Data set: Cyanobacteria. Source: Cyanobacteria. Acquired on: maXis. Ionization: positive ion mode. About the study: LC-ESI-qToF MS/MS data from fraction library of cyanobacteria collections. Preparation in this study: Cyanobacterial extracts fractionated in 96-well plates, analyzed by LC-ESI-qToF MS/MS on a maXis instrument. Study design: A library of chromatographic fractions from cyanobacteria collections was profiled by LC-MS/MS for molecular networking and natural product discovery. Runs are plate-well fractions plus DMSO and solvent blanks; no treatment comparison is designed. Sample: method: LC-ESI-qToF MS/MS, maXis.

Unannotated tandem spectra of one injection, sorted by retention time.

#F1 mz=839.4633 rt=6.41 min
strong (>30%): 328.1865 442.2528 443.2569
medium (5-30%): 329.1906 419.2734 420.2747 444.2646 591.3822 592.4104
weak (<5%): 174.1340 182.0562 219.1267 230.1447 290.7907 310.2191 327.8792 330.1861 341.1897 419.3223 422.2321 422.2853 438.2601 442.3588 443.3642 478.3418 484.7596 565.3452 593.4083 606.3629 607.3823 609.3665 642.8403 647.0643 720.4485 819.5092 836.5283

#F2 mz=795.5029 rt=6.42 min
strong (>30%): 230.1391 398.2909
medium (5-30%): 238.2168 266.2115 399.2926 400.2967
weak (<5%): 231.1451 239.2194 267.2157 380.2778 381.2824

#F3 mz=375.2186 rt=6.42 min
strong (>30%): 147.0956 215.1718 219.1738 229.1339 249.1084 250.1111 255.1834 266.2075 274.2099 297.1490 327.2239 335.1603 350.1111 354.2293 355.6574 357.1898 373.2794

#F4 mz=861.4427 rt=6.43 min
strong (>30%): 442.2509 747.4510 748.4512
medium (5-30%): 328.1851 390.2547 398.2977 404.2799 411.7870 420.2660 442.1920 443.2568 443.3156 454.3315 456.2885 458.2282 460.2117 461.2066 462.2914 466.5391 476.2902 482.2310 500.2522 566.3441 627.3229 633.2668 633.3712 634.3890 636.2492 741.5556 749.4612 809.2841 815.3287 839.6052 856.9598 857.4876 859.5389

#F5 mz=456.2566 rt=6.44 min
strong (>30%): 238.2175 266.2131 288.1425 436.3035 437.3055
medium (5-30%): 114.0547 116.0713 130.0515 161.1307 165.0920 207.1734 209.2020 228.1206 228.1653 239.2215 267.2145 268.1295 276.2288 289.1469 290.1568 302.1671 304.2283 315.1783 329.2028 346.1959 349.1813 360.2285 366.2634 367.2715 392.7309 396.2735 417.2589 417.7538 438.3150 439.8733 441.3211

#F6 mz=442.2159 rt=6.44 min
strong (>30%): 328.1865
medium (5-30%): 133.0820 315.1775 316.1907 329.1873
weak (<5%): 93.0673 149.0956 163.1081 165.0886 165.1354 166.0930 201.1601 209.1289 211.1228 222.1440 230.1438 233.0293 291.2340 293.1876 302.2155 326.9973 328.2419 330.1974 344.1656 346.1801 346.2148 372.2237 378.7427 398.2924 399.1918 417.2473 419.7912 424.2543 424.3445 436.2721 439.2601

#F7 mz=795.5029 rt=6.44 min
strong (>30%): 230.1394 398.2907
medium (5-30%): 238.2163 266.2129 399.2930
weak (<5%): 116.0722 231.1424 380.2818 400.2976

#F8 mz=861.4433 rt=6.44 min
strong (>30%): 442.2537 747.4528 748.4563
medium (5-30%): 227.2076 230.1953 244.1532 328.1902 345.2812 400.2897 419.2812 420.2677 429.7261 444.2675 449.2697 460.2158 461.2246 463.2850 464.2859 470.3086 478.2746 484.3262 565.3413 584.3781 585.3596 633.3808 634.3807 725.1505 742.4664 746.4019 749.4614 816.6362 831.0551 857.5381 858.5318 859.3089 859.5544

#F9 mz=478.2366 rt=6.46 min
strong (>30%): 306.2043 322.1710 346.2320 406.2560 476.3024
medium (5-30%): 137.0936 140.9642 164.0280 194.0757 211.1441 223.1053 224.0335 228.1107 238.1038 238.2174 265.2147 307.1977 314.1958 340.1795 344.2195 344.2451 392.8365 398.2824 407.2592 408.2633 411.2253 418.2570 420.2729 422.2928 424.8601 436.2292 442.2624 458.2849 470.6702 472.0524 475.7989

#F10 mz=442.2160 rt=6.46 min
strong (>30%): 328.1858
medium (5-30%): 315.1786 329.1887
weak (<5%): 115.0591 121.0640 145.1066 146.0837 148.0476 160.0362 162.9513 165.0891 181.2301 191.1433 207.1061 217.1165 247.2087 253.1448 256.1689 266.2168 271.1508 291.2247 292.2543 316.1972 324.0819 326.1635 330.1889 336.2643 344.2276 346.1851 382.2697 398.2860 410.2616 421.7574 436.3036 439.2489 440.2456

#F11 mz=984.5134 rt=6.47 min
strong (>30%): 442.2567 565.3331 566.3356
medium (5-30%): 328.1850 329.1903 443.2554 503.3319 562.3588 567.3406
weak (<5%): 233.1321 243.1403 266.2183 283.1968 300.9089 378.6993 421.2835 441.9068 443.4179 444.2518 473.3198 491.3163 495.2933 501.0883 504.3286 505.3326 511.2399 521.3430 522.3660 562.3022 565.9976 589.3265 615.3258 642.3904 758.2310 862.6053 981.5942

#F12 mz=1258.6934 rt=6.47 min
strong (>30%): 861.5162 862.5212
medium (5-30%): 442.2538 747.4504 748.4520 863.5168
weak (<5%): 328.1797 419.2727 443.2588 444.2550 565.3304 633.3696 855.4871 856.4993 861.2269 862.2431 864.5301

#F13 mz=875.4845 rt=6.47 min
strong (>30%): 478.2768 479.2804
medium (5-30%): 420.2719 476.2958 480.2823
weak (<5%): 406.2544 421.2754 422.2862 477.2943 481.2910 649.3615

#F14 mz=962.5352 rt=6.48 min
strong (>30%): 565.3334
medium (5-30%): 503.3337 562.3455 563.3522 566.3362 567.3428
weak (<5%): 134.0934 376.2036 419.2790 420.2750 504.3307 561.3917 564.3400 747.4539 861.5331

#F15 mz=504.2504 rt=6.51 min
strong (>30%): 230.1378 328.1840 330.2018 331.2116 442.2532 444.2752
medium (5-30%): 101.1229 133.0887 167.1406 172.0712 193.1622 225.0055 264.0045 266.2170 274.1602 279.2435 306.2021 317.6602 335.1418 335.2875 348.2093 366.2708 390.1624 397.1904 400.1976 405.2041 407.2050 430.3032 445.2711 452.2978 458.2340 485.3471 497.8384 501.3470 502.2065 502.2582

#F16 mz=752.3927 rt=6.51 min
strong (>30%): 328.1829 573.3868 574.4112 575.4068
medium (5-30%): 165.1685 179.0806 243.1064 273.2189 322.9799 336.2589 359.2493 362.1966 365.1902 375.2540 387.2652 413.3990 420.2692 421.0838 442.2509 443.2445 474.4245 478.2805 510.2466 538.1579 538.9982 550.8503 565.3214 590.4005 613.2256 615.0696 619.4293 643.3190 666.2581 714.9048 733.5098 740.5313

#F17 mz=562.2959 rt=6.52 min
strong (>30%): 270.9840 349.1700 375.2180 420.2523 443.3131 461.3224 503.3421 560.2900 560.3793 560.4154 562.3015
medium (5-30%): 163.9765 166.1364 249.1208 264.1176 314.1665 315.1758 316.1903 316.7885 335.1927 390.1467 392.2732 397.1654 400.3886 408.2013 429.2199 439.2512 443.3889 444.3614 477.2821 529.8365 535.7698 538.1256 541.2408 558.8123 559.8004

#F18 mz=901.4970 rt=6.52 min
strong (>30%): 330.2117 442.2464 504.2916 505.2957
medium (5-30%): 135.0051 226.9615 293.9918 303.1739 328.1801 329.0905 331.2099 365.8444 390.2266 403.2162 419.2853 420.2665 443.2546 444.2720 445.2741 484.7592 489.8802 500.2590 507.3053 510.2332 527.2157 527.2705 549.3524 586.0281 614.4037 717.8442 743.4090 752.4478 796.2565 838.9013 839.6276 847.7120

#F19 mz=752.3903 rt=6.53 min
strong (>30%): 194.0812 328.1880 527.2794 572.3893 574.4031 575.4058 590.4283
medium (5-30%): 238.1161 243.1497 285.1522 288.9206 323.2229 335.8120 344.1649 354.1464 394.1863 420.2758 430.2871 442.2485 453.1696 474.9314 491.4840 493.1747 514.3125 535.2308 538.1807 544.3692 576.4174 590.3889 610.3514 616.2590 619.4239 631.2247 634.4529 684.4412 685.7274

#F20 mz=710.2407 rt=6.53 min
strong (>30%): 135.9986 138.0457 191.1461 216.0829 223.0935 224.1020 226.9534 239.1057 264.0593 266.1032 277.1082 295.1267 321.1231 321.1501 339.0610 339.1483 367.1468 370.1493 375.2636 379.2029 406.2578 418.2875 457.1836 523.4169 537.1980 537.8899 562.3070 595.2531 599.3180 622.2446 641.7855 651.2604 666.2842 667.2688 691.4231 708.4463

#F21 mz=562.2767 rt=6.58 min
strong (>30%): 150.0918 182.1546 210.1500 275.1712 323.0867 359.2339 360.2293
medium (5-30%): 89.1008 110.1001 166.0833 166.1131 198.0732 211.1461 215.1187 227.0914 230.1524 232.0906 276.1730 289.1203 291.2618 303.1319 306.8600 320.2393 322.1183 331.2374 354.2210 356.9108 359.2698 373.1636 388.1852 490.2891 500.2422 502.2867 520.2410 551.3352 560.4069

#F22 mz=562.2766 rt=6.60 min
strong (>30%): 182.1521 210.1493 360.2306
medium (5-30%): 94.0641 150.0925 158.9834 163.0022 166.0849 205.0955 206.0723 210.1811 216.1122 226.0875 227.0933 232.1317 244.1341 261.1266 271.1051 275.1757 276.1631 279.1038 290.1327 311.1094 312.2017 316.2079 322.1151 328.1505 330.1126 331.2379 359.2712 362.1813 400.1765 419.2159 559.2763 559.3671 560.4005

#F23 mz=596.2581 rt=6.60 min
strong (>30%): 232.0923 349.2314 365.2232
medium (5-30%): 135.0028 135.0791 137.1286 145.9708 163.1267 184.0722 205.1980 210.1506 211.1485 216.1318 226.0823 237.9381 244.1364 245.1361 250.0951 292.2068 318.1425 336.2425 347.2724 350.2191 352.1846 371.1759 380.2303 390.9777 393.2214 425.1761 458.1853 501.5518 507.2757 526.8273 527.7913 533.3730 592.6544

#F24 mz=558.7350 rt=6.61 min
strong (>30%): 210.1461 330.1632 359.2296 360.2371
medium (5-30%): 119.0758 144.0875 166.0823 187.1350 190.0557 205.0676 211.1485 214.1280 232.1295 241.1374 244.1374 244.1684 274.1074 275.1761 289.1168 295.1184 299.1033 312.2509 314.6656 314.9603 315.2358 328.1599 331.2277 360.1019 368.9408 396.1521 397.1690 406.1858 430.2952 446.6582 539.2752 539.4323

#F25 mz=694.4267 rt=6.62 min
strong (>30%): 197.0751 226.9538 280.1502 495.4928 584.8918 594.3998 594.4478
medium (5-30%): 128.9554 176.0676 183.0991 216.1386 216.9319 231.2103 244.1310 268.0899 281.1566 288.9173 302.1354 302.2288 331.8862 335.0579 337.1844 339.8602 381.2979 382.1259 391.3200 449.0623 462.1801 492.2784 492.8745 531.7798 562.0996 583.0120 623.4016 650.2709 692.4151

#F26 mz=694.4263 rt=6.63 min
strong (>30%): 114.0541 176.0682 194.0786 226.9675 235.1660 280.1488 322.0832 336.1771 381.2899 422.9313 470.7743 556.2240 560.8837 564.2246 579.8509 666.4535 671.8212
medium (5-30%): 177.0602 183.0965 239.9527 268.9573 375.2657 393.3498 451.2365 479.7132 496.7428 514.2589 532.0739 562.3312 564.1065 579.7551 583.3391 676.1857 691.1518 691.4290 692.4233

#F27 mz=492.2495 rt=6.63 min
strong (>30%): 278.1702 293.1949 392.2386 490.2787
medium (5-30%): 133.0910 138.0530 141.9558 220.9326 225.8928 226.9466 236.1922 251.0842 281.2019 290.7601 292.1874 295.0264 304.1883 305.1920 309.1686 322.1261 328.2289 342.1787 358.6915 369.1627 378.2255 393.2392 394.2460 407.7714 418.2631 419.2625 421.8886 423.7459 433.2799 437.1814 448.1946 483.8968

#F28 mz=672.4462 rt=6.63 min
strong (>30%): 258.1692 259.1738 430.3638 600.4557 636.4771 637.4950 654.4905 655.4996
medium (5-30%): 107.0843 109.0990 119.1106 135.1254 166.1544 177.1423 185.1482 189.1600 191.1822 222.1497 233.2278 243.9541 269.2249 287.2757 310.9131 330.1975 339.2885 387.9586 388.0644 430.4023 482.8426 562.4302 600.2736 605.2558 634.9598 637.4388 657.5211 670.7748

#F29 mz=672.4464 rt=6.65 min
strong (>30%): 258.1684 618.4701 636.4802 654.4917 655.4940
medium (5-30%): 93.0710 95.0837 111.0820 116.0751 123.1172 135.0814 166.1261 219.2148 223.1679 226.9554 257.1542 259.1723 278.1328 324.2970 325.1395 330.1921 343.3030 379.3208 395.2577 430.3679 477.3714 525.2667 600.4601 600.6144 606.3719 619.4735 637.4858 638.4919 656.4984 657.5156 669.3375

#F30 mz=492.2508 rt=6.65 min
strong (>30%): 490.2753
medium (5-30%): 167.1366 171.1199 202.8989 203.1172 214.0872 278.1754 279.1670 287.1851 292.1876 293.1870 304.1878 318.1248 322.1223 356.2275 365.1331 366.1488 378.2212 379.2418 380.0907 387.3316 392.2365 394.2430 418.2560 419.2852 441.3384 449.0624 478.2977
weak (<5%): 280.8915 305.1881 306.1881 371.3446 393.2469 419.2498 489.3385

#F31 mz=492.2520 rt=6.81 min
strong (>30%): 306.2050 420.2705
medium (5-30%): 288.1928 307.2069 421.2721 422.2773 489.2714 490.3030

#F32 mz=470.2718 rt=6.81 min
strong (>30%): 238.2151 266.2109 302.1602 380.2800
medium (5-30%): 115.0775 116.0692 230.1402 238.2538 239.2197 267.2159 268.2184 303.1628 304.1650 381.2790 382.2964
weak (<5%): 100.1088 115.8541 122.8346 133.0906 141.1669 143.0717 149.0246 196.1680 231.1613 284.2083 286.2311 302.2316 315.1754 338.2183 404.1265 451.3409 452.2976 455.3427 456.3592 467.5371 468.3451

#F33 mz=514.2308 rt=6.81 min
strong (>30%): 328.1860 329.1879
medium (5-30%): 133.0815 153.0244 158.9279 158.9630 167.0733 174.0914 181.1414 184.1663 200.8604 243.9378 256.1624 266.2065 275.9149 302.1486 308.8704 311.0666 322.1823 326.1943 330.0396 330.1833 331.1899 332.9265 340.1731 347.1975 380.3420 386.1922 398.2146 416.9613 434.2939 442.2523 443.2596 444.2575 474.1114 477.8312

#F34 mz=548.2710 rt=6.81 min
strong (>30%): 194.0789 308.1507 309.1474 322.1773 324.1395 360.2068 362.2286 380.1713 458.2814 476.3008
medium (5-30%): 133.0929 136.0447 160.9938 176.0657 195.0788 227.0870 245.1387 316.2249 322.1358 328.1889 339.3902 344.2194 345.2249 347.2494 381.1768 458.3334 459.2925 460.2948 469.3668 474.2862 490.2749 497.2425 504.0892 508.7768 526.3331 530.3116

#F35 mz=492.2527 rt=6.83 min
strong (>30%): 306.2042 420.2739 421.2749
medium (5-30%): 288.1929 307.2075
weak (<5%): 138.0530 422.2772

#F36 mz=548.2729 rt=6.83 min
strong (>30%): 194.0800 308.1479 344.2186 362.2290 380.1660 476.2974
medium (5-30%): 155.0645 155.0891 176.0679 195.0848 227.0860 235.1352 250.1610 276.2360 281.1013 282.0982 309.1478 309.2032 322.1235 324.1440 325.1503 328.1876 345.2205 346.2275 363.2240 364.1945 381.1727 458.2856 459.2919 471.4215 477.3007 478.2776 478.3254 518.9929 530.3087 546.2994

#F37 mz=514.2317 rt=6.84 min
strong (>30%): 328.1859 442.2516
medium (5-30%): 329.1903 340.1791 358.1886 396.2025 443.2542 470.3097
weak (<5%): 133.9253 137.0260 159.0361 161.9092 182.1016 203.7925 229.1034 252.0874 272.9063 276.9143 284.2122 284.2692 292.2339 314.1690 330.1522 330.1898 336.2278 346.2053 355.2179 378.2542 396.1519 400.2305 405.1837 411.1647 434.2946 436.2912 472.3204 511.7708

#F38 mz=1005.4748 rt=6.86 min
strong (>30%): 442.2528 443.2545 514.2745 515.2842 747.4507 861.5208 933.5336
medium (5-30%): 328.1799 329.1905 383.2701 429.8863 444.2528 446.1874 492.2896 515.3659 546.3625 548.4339 601.7949 708.8743 747.5751 748.4559 749.4477 819.4614 820.4706 822.4814 839.1027 862.5271 863.5165 864.5204 934.5389 935.5520 989.4097 999.5486 1001.5534 1002.5316 1003.5438

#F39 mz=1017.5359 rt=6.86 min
strong (>30%): 492.2921 548.3192
medium (5-30%): 380.1644 493.2953 549.3215 550.3210
weak (<5%): 442.2529 476.2985 494.2930 508.3191 509.3319 514.2748

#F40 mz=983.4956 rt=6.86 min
strong (>30%): 442.2534 514.2745
medium (5-30%): 328.1855 443.2578 492.2933 515.2764
weak (<5%): 306.2148 329.1882 420.2732 444.2568 493.3037 509.2663 516.2734 606.3838 607.3864 750.9118 926.2074 979.5642 980.5668 981.5643
